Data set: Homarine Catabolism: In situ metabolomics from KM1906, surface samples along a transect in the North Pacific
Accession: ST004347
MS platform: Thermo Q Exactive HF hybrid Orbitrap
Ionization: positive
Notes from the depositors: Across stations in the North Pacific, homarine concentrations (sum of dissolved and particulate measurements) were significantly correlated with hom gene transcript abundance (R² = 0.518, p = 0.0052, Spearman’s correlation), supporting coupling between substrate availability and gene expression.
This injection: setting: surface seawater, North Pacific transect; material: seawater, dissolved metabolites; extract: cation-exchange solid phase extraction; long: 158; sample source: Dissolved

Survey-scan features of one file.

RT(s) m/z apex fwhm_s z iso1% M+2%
1293 381.881 1.5e4 12 - - -
1294 217.107 4.1e4 167 - - -
1294 234.116 1.5e4 7 - - -
1296 280.984 1.6e4 37 - - -
1296 442.901 1.5e4 7 - - -
1298 176.962 1.5e4 12 - - -
1299 124.041 2.4e4 15 - - -
1299 373.946 1.7e4 51 - - -
1299 67.042 1.6e4 123 - - -
1299 296.927 1.5e4 14 - - -
1299 139.050 1.5e4 12 - - -
1299 233.968 1.5e4 30 - - -
1300 123.081 1.5e4 43 - - -
1300 343.896 1.5e4 17 - - -
1301 77.039 5.0e4 8 - - -
1301 492.324 1.8e4 27 - - -
1302 166.065 1.6e4 29 - - -
1302 421.873 1.4e4 10 - - -
1303 304.248 2.4e4 43 - - -
1303 227.262 1.5e4 9 - - -
1304 274.274 1.4e4 17 - - -
1304 104.107 1.4e4 36 - - -
1305 212.165 1.4e4 17 - - -
1308 186.149 1.6e4 26 - - -
1308 167.154 1.6e4 32 - - -
1308 233.122 1.5e4 13 - - -
1309 313.996 2.6e4 9 - - -
1309 298.902 2.0e4 7 - - -
1309 216.159 1.5e4 17 - - -
1310 188.128 2.7e4 8 - - -
1310 232.114 2.1e4 92 - - -
1310 237.076 1.8e4 23 - - -
1310 262.900 1.6e4 7 - - -
1311 159.022 2.2e4 7 - - -
1311 86.097 2.0e4 16 - - -
1311 70.041 2.0e4 11 - - -
1311 113.046 1.7e4 6 - - -
1311 143.011 1.5e4 6 - - -
1311 105.070 1.5e4 8 - - -
1312 137.057 2.3e4 11 - - -
1312 124.041 2.1e4 16 - - -
1313 144.081 1.9e4 11 - - -
1313 464.883 1.5e4 20 - - -
1313 252.144 1.5e4 18 - - -
1314 100.051 1.9e4 22 - - -
1314 496.871 1.8e4 25 - - -
1315 142.061 5.4e4 46 - - -
1315 239.128 2.4e4 182 - - -
1315 84.064 6.3e4 126 - - -
1315 123.067 3.5e4 172 - - -
1316 234.115 1.9e4 5 - - -
